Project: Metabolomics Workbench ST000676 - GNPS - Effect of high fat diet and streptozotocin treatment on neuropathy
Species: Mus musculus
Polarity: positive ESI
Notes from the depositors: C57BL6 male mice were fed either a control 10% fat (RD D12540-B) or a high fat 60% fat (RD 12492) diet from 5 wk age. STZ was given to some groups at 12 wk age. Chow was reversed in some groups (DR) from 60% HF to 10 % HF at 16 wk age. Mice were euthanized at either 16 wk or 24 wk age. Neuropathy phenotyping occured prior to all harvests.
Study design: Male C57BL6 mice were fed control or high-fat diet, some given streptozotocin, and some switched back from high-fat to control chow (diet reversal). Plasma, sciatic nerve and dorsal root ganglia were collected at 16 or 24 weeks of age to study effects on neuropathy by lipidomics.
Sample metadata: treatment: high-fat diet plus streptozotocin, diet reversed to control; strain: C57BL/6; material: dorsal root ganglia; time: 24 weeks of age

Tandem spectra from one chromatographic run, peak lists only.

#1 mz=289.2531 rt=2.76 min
163.1113   100
289.2530   52
135.0815   39
107.0506   36
219.1744   8
173.0952   3

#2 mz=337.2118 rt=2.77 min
59.0625   100
337.2152   61
279.0965   5

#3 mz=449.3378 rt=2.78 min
59.0626   100
432.2959   22
287.2837   10
432.3370   6
95.0839   5
432.2504   3
389.2586   3

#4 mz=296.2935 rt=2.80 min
149.0228   100
296.2940   25
205.0850   17
279.1592   16

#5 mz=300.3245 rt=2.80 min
300.3258   100
282.3175   40
283.2750   6
283.1719   4
282.2776   4
265.2502   4
283.2576   2
86.0968   2
265.1948   2
188.0020   2
283.2264   2
214.9804   2
140.1385   1
143.1101   1

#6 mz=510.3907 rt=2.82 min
449.2377   100
184.0749   49
104.1079   32
492.3564   22
167.9810   19
467.2600   9
256.3036   8
492.3378   6
327.2933   5
124.9967   4

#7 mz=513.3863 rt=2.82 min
513.3919   100
504.8736   38
133.0885   11
496.2304   8
240.2502   5
379.1631   5
477.2638   4
453.3109   4
240.2314   4
392.7584   3
379.1770   3
186.0745   3
89.0614   2
453.2268   2
199.1273   2
85.1008   2
384.2275   2
74.0976   2
496.4137   2
256.2968   2
453.1958   2
177.1166   1

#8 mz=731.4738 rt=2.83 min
731.4717   100
722.9606   81
291.2294   7
247.2120   6
659.8594   4
247.1972   3
209.1258   3

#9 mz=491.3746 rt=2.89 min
491.3741   100
482.8608   29
448.2975   5
474.3489   5
474.3134   4
133.0855   4
89.0584   3
473.4427   3
418.2458   3
362.2166   3
362.1857   3
362.2329   3
177.1100   2
430.2913   2
341.7744   1
221.1297   1
430.2596   1
474.2893   1
371.0661   1
155.0977   1
474.2608   1
433.2997   1

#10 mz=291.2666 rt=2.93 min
291.2660   100
273.2538   13
67.0569   13
159.1187   10
123.1147   9
199.1514   8
109.1000   8
105.0707   8
81.0702   8
81.0750   7
273.2188   6
95.0883   6
274.1231   5
97.1286   4

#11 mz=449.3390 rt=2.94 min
449.3408   100
59.0634   28
391.3626   4
121.0258   2
256.2947   2
295.3336   1

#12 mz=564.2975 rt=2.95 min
504.2775   100
443.2254   73
256.3023   29
564.2936   25
257.3046   12
461.2264   8
309.2690   5
503.1749   5
392.2838   3
161.9648   3
285.1761   3
547.3198   3
522.2816   3

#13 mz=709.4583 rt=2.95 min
709.4590   100
700.9458   98
291.2325   7
701.4421   5
637.8934   4
692.4448   4
301.1115   4
247.2097   4
256.3003   3

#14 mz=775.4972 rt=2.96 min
775.4976   100
766.9800   64
291.2312   4
703.8917   3
565.2668   3
767.4752   3
767.5087   3
697.3655   2

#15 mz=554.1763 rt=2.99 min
371.1019   100
355.0713   57
554.1749   31
223.0619   19
281.0507   18
267.0002   17
207.0310   11
537.1621   9
297.0837   5
537.4299   5
519.1342   3

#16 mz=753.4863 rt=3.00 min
753.4844   100
744.9719   79
291.2301   6
745.4835   4
681.8915   3
745.4572   3

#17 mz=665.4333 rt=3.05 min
665.4329   100
656.9142   97
291.2272   5
593.8392   4
657.4143   3

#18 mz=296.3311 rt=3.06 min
149.0226   100
296.3310   38
205.0836   18
279.1597   17
121.0287   3

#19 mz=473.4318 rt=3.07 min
473.4347   100
88.1119   96
301.1405   14
59.0628   10
334.3012   3

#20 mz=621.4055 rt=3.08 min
612.8897   100
621.4039   93
291.2299   10
165.0896   5
121.0634   4
247.2051   4
613.3954   4
256.2929   4
549.8250   3

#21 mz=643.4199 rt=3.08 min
634.9039   100
643.4189   80
257.3031   13
571.8325   10
256.2993   8
291.2302   5
626.3959   4
635.4131   4
258.3079   4
165.0908   3

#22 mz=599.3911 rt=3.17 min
590.8806   100
599.3919   93
291.2337   7
591.3831   6
527.7920   6
521.3062   4
395.1328   4
519.2947   3

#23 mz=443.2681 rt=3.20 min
443.2679   100
309.2102   72
323.2236   55
383.2470   28
324.2287   3
353.2257   3
327.2205   3
365.2460   2

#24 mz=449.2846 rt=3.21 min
367.2820   100
449.2873   45
389.2667   27
59.0623   27
315.2341   9
104.9923   5
408.3429   4
307.2489   4

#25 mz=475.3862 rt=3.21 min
434.2076   100
251.0421   80
363.1739   69
415.2841   68
59.0656   54
59.0600   43
327.2882   35
181.9483   29
307.1136   25

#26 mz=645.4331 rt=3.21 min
301.1405   100
645.4417   38
367.2834   13
585.4050   4
301.0782   3

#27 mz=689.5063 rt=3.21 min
629.4807   100
689.5087   61
345.2171   24
405.2315   10
654.4577   7
615.4692   5
552.1970   5
591.4979   3

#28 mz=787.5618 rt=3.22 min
787.5575   100
443.2666   68
727.5395   29
309.2079   17
653.4991   5
383.2497   5
635.4811   5
401.2615   3
635.5154   2

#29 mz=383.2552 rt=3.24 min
323.2267   100
383.2548   81
301.1423   40
324.2205   4
341.2397   4
366.3392   4
309.2082   4
81.0676   3

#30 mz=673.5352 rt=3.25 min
329.2437   100
673.5378   97
367.2806   20
389.2642   8

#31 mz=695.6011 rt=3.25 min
351.3099   100
695.5972   44
580.5522   20
686.9432   9
350.3071   5

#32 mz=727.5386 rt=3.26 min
667.5217   100
443.2678   18
309.2101   11
727.5347   11
383.2481   7
323.2271   5

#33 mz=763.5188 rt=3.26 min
763.5116   100
309.2117   19
727.5367   15
635.4935   13
727.5852   9
653.5189   9
653.4894   9
419.2141   7
690.4503   6
401.2552   6
383.2674   4
703.4709   4
754.9698   3
690.4775   3
686.4352   3
184.0765   3
579.4573   2
383.2332   2
602.2979   2
261.0365   1
635.5270   1

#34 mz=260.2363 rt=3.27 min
260.2369   100
98.9743   34
158.9950   16
140.0026   13
159.0316   9
147.1031   6
200.0588   5
200.0244   4
133.0908   4
160.1109   3
146.0938   3
177.0444   2
219.0612   2
219.0943   2
132.0757   2
219.0463   2
54.9890   1
95.0883   1
177.0056   1
174.1229   1
117.0575   1

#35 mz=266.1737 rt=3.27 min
149.0236   100
231.1294   74
150.0261   64
183.1114   62
224.1410   60
182.0779   39
206.0901   37
249.1402   27
83.0817   26
101.0626   26
181.1211   16
248.1565   9
123.0525   6

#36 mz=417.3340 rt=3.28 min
399.3199   100
381.3179   50
399.3861   47
400.3511   33
353.3230   31
400.3750   21
400.3188   14
361.1923   13
382.3380   11
399.3455   9
340.3049   9
191.1842   7
149.0213   6
244.1950   6
176.0149   5
335.1393   4
189.1667   3

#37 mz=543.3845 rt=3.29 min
413.3201   100
543.3864   49
525.3663   49
336.2934   18
149.0719   10
132.0457   4
481.2373   4
319.2574   4
439.1956   3
423.2728   3

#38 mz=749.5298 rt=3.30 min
689.5031   100
465.2471   49
714.4033   42
191.1414   34
642.3632   28
698.3938   17
715.4317   15
696.4208   15
135.0770   14
698.4152   14
630.3498   9
732.4470   8
696.3835   8
698.4495   7
574.2723   7
151.0727   6
270.3146   6
634.6041   5
508.2907   5
377.2417   4
364.3295   4
671.4650   4

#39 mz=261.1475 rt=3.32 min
98.9751   100
158.9977   49
99.9746   41
159.9977   32
133.0883   32
226.1538   28
203.1079   26
159.9084   23
160.0477   12
140.0028   11
220.0537   7
208.1587   7
201.0202   7
201.0562   7
134.0869   5
100.9697   5

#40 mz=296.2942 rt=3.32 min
149.0230   100
279.1588   28
205.0859   26
296.2961   18

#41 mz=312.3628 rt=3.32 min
267.2688   100
312.3620   71
228.2380   6
71.0868   5
71.0498   4
271.3244   4
85.1019   3
81.0711   3

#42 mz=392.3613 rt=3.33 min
149.0227   100
150.0263   50
167.0318   13
280.1631   9
168.0369   7
279.1604   5

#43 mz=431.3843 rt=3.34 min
431.3887   100
396.3362   26
349.2508   23
244.1907   10
228.1888   9
396.3715   4
161.1320   4
59.0651   3
209.1782   1
97.0751   1

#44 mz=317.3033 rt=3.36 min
163.1110   100
135.0796   19
107.0502   12

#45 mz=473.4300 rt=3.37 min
413.2685   100
88.1122   45
59.0633   25
415.2731   13
414.2690   12
361.1832   10
301.1446   7
386.2750   5
88.0824   5
113.0574   4

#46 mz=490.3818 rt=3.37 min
455.3375   100
100.1130   41
313.2829   31
455.3587   29
431.2461   20
313.2698   9
484.3405   9
434.4072   8
317.1151   7
484.6932   6
473.3314   6
473.3836   6
102.1252   5
405.2610   5
57.0720   4
88.1148   4

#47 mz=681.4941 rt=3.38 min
681.4968   100
664.4531   16
672.9844   12
664.4784   8
608.3693   4
552.3516   4
397.2915   2
341.3475   2
177.1136   2
621.3180   2
398.2952   2
221.1426   2
552.3266   2
496.2549   1
265.1738   1
356.3949   1
133.0918   1
270.3156   1
267.1911   1
397.3061   1
377.7932   1
199.1324   1

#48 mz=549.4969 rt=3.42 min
271.3181   100
270.3148   81

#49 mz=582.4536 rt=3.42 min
270.3167   100
582.4488   33
522.2104   6
397.3611   5
302.1529   4
285.2753   3

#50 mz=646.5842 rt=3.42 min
256.2990   100
270.3130   9
376.2600   7
363.2874   5
363.3099   4
339.2930   3

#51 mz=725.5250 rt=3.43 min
725.5234   100
413.2617   31
335.1243   28
530.4749   11
529.9747   11
530.4955   10
717.0100   9
442.2269   6
474.4375   4
665.1685   4
627.5386   4
382.2769   4
665.2210   3
161.1088   3
474.4165   3
663.3312   2
564.3588   2
529.9960   2
473.9088   2
447.3604   2
140.1453   2
301.1336   2

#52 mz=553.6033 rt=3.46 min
270.3142   100
553.6024   17

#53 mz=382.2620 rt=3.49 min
354.3750   100
324.3253   58
365.3486   23
294.2850   20
322.2411   17
365.2587   17
333.2743   12
308.2873   11
102.1304   10
364.3683   9
103.1309   9
364.3380   7
109.1021   7
364.3515   6
340.3424   5
173.1475   5
365.3341   5
59.0605   4
365.3639   4

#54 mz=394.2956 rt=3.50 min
394.2980   100
377.2592   32
151.0269   22
150.0262   20
149.0219   19
152.0318   10
377.3304   6
169.0380   4
376.3224   4
195.1236   3
334.3518   3
377.3086   3
336.3307   3
169.0525   3
168.0322   3
255.1865   3
116.1397   2
311.1451   2
59.0622   2
377.3460   2
71.0843   2
376.2504   2

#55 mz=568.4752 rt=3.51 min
568.4825   100
298.3075   32
285.2975   27
284.2953   25
299.3170   23
284.3141   10
270.3125   9
271.3256   9
285.1667   8
551.4362   7
551.4635   7
551.4828   7
89.0606   5
270.3259   4
551.3204   3
551.3801   3
533.4552   3
508.3589   3
271.3084   3
551.1929   3
527.2225   3
510.3824   2

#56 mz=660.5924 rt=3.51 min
270.3158   100
660.5907   67

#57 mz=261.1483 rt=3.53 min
98.9755   100
159.0312   66
163.1131   29
140.0014   26
226.1834   25
201.0609   21
159.9962   20
99.9806   20
220.0512   19
141.0082   17
160.0348   15
158.9999   13
244.1252   13
244.2039   13
107.0470   11
135.0781   10
200.0544   9
226.2298   6
97.0624   6
105.0687   4
99.9749   4

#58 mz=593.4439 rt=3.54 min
593.4418   100
284.2945   26
310.3089   22
584.9272   20
296.3300   12
284.3324   5
133.0850   5
177.1112   4
298.3112   4
89.0594   3
221.1387   2
458.7943   2
341.3396   2
576.4233   2
540.9027   2
450.2701   1
293.2847   1
585.4357   1
385.3685   1
265.1651   1
533.2173   1
399.8272   1

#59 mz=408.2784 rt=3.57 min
149.0228   100
391.2825   76
408.2808   30
167.0330   17
348.2588   17
279.1601   12
113.1321   4

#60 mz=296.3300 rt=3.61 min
296.3318   100
149.0228   80
279.1587   14
205.0859   14
